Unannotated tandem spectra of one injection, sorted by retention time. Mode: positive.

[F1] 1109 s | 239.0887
(81.0701 4), (103.0810 3), (133.1013 4), (155.0979 3), (193.1227 4), (197.0971 4), (197.1330 6), (221.1174 5), (225.0426 4), (239.0894 100)

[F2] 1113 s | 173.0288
(111.0442 4), (116.9664 5), (130.9820 9), (131.0857 2), (144.9977 11), (155.0704 4), (156.9977 5), (159.0134 100), (173.0291 27)

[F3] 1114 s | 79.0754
(61.0108 35), (62.0187 8), (62.9901 4), (63.9979 100)

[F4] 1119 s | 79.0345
(61.0109 35), (62.0187 9), (62.9901 4), (63.9979 100)

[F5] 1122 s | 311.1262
(142.9388 100), (293.1549 2), (311.1268 38)

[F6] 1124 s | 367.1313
(62.9820 1), (81.0701 1), (109.1013 2), (147.1171 1), (209.7797 1), (335.1666 1), (335.2202 1), (349.1786 1), (349.2202 1), (367.1319 100)

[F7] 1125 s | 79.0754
(61.0108 35), (62.0187 8), (62.9901 4), (63.9979 100)

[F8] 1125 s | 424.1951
(85.0702 2), (100.1122 3), (141.1076 2), (311.2047 6), (343.2309 11), (347.2012 4), (355.1316 4), (356.1349 51), (365.2123 100), (424.1945 44)

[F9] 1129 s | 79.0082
(61.0108 35), (62.0186 8), (62.9901 4), (63.9979 100)

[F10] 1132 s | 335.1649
(62.9821 7), (95.0857 9), (107.0859 6), (109.1012 7), (145.0135 6), (175.1478 6), (285.1481 6), (303.1593 8), (317.1541 12), (335.1654 100)

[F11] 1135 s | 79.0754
(61.0108 34), (62.0187 9), (62.9901 3), (63.9979 100)

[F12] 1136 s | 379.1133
(90.9768 4), (142.9388 54), (311.1266 100)

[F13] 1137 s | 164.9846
(86.9928 6), (101.0086 13), (104.9635 11), (105.0034 11), (119.0191 100), (122.9742 5), (133.0348 30), (136.9899 4), (137.0297 30), (151.0454 10)

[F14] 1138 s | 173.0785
(111.0442 4), (116.9663 6), (130.9820 9), (131.0859 2), (144.9977 10), (155.0704 4), (156.9978 6), (159.0133 100), (173.0788 92)

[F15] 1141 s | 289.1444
(90.9769 65), (95.0859 45), (135.1172 32), (208.9534 61), (233.0915 45), (243.1753 52), (243.2103 31), (271.1694 79), (271.2065 56), (289.1417 100)

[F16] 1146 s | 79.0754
(61.0108 34), (62.0187 8), (62.9901 4), (63.9979 100)

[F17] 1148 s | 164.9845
(86.9927 6), (101.0085 13), (104.9635 11), (105.0035 13), (109.1013 4), (119.0191 100), (122.9741 4), (133.0347 31), (137.0297 28), (151.0454 9)

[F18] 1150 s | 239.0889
(61.9018 3), (89.0597 3), (91.0544 5), (183.8175 4), (197.1327 4), (204.9855 3), (211.1488 4), (239.0892 100)

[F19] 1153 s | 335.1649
(62.9820 15), (68.9072 5), (81.0700 10), (93.0702 6), (95.0858 8), (109.1014 8), (121.1014 7), (317.1540 6), (326.8151 6), (335.1651 100)

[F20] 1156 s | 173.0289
(111.0442 4), (116.9663 6), (130.9820 9), (144.9977 10), (155.0704 4), (156.9978 5), (159.0134 100), (173.0292 24)

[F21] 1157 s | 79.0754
(61.0109 34), (62.0187 8), (62.9901 4), (63.9979 100)

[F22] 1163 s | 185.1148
(129.0705 4), (139.0423 9), (141.0513 4), (143.0857 5), (157.1014 12), (185.1152 100)

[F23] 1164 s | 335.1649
(57.0703 4), (62.9820 6), (95.0857 10), (135.0802 4), (141.8854 4), (152.9125 4), (236.2357 4), (288.1277 4), (335.1658 100)

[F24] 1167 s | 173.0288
(111.0442 4), (116.9663 5), (130.9820 9), (131.0854 2), (144.9977 10), (155.0704 4), (156.9977 7), (159.0133 100), (173.0291 25)

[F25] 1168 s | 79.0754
(61.0108 34), (62.0187 9), (62.9901 3), (63.9979 100)

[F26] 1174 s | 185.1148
(55.0253 3), (78.9045 3), (79.0971 4), (129.0185 4), (139.0426 12), (157.1013 6), (158.9067 4), (185.1152 100)

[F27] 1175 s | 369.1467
(142.9389 4), (327.0782 98), (369.1473 100)

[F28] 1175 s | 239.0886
(81.0701 4), (91.0545 4), (93.0412 3), (95.0856 4), (141.8417 3), (163.9274 3), (176.1471 3), (197.1331 4), (225.0545 6), (239.0894 100)

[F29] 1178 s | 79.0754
(61.0108 35), (62.0187 8), (62.9901 3), (63.9979 100)

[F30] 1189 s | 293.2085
(58.9749 4), (65.9423 4), (86.0972 4), (151.1117 19), (171.8945 4), (188.9607 4), (229.0096 5), (291.0871 4), (293.2092 100)

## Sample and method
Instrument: Q Exactive HF
Sample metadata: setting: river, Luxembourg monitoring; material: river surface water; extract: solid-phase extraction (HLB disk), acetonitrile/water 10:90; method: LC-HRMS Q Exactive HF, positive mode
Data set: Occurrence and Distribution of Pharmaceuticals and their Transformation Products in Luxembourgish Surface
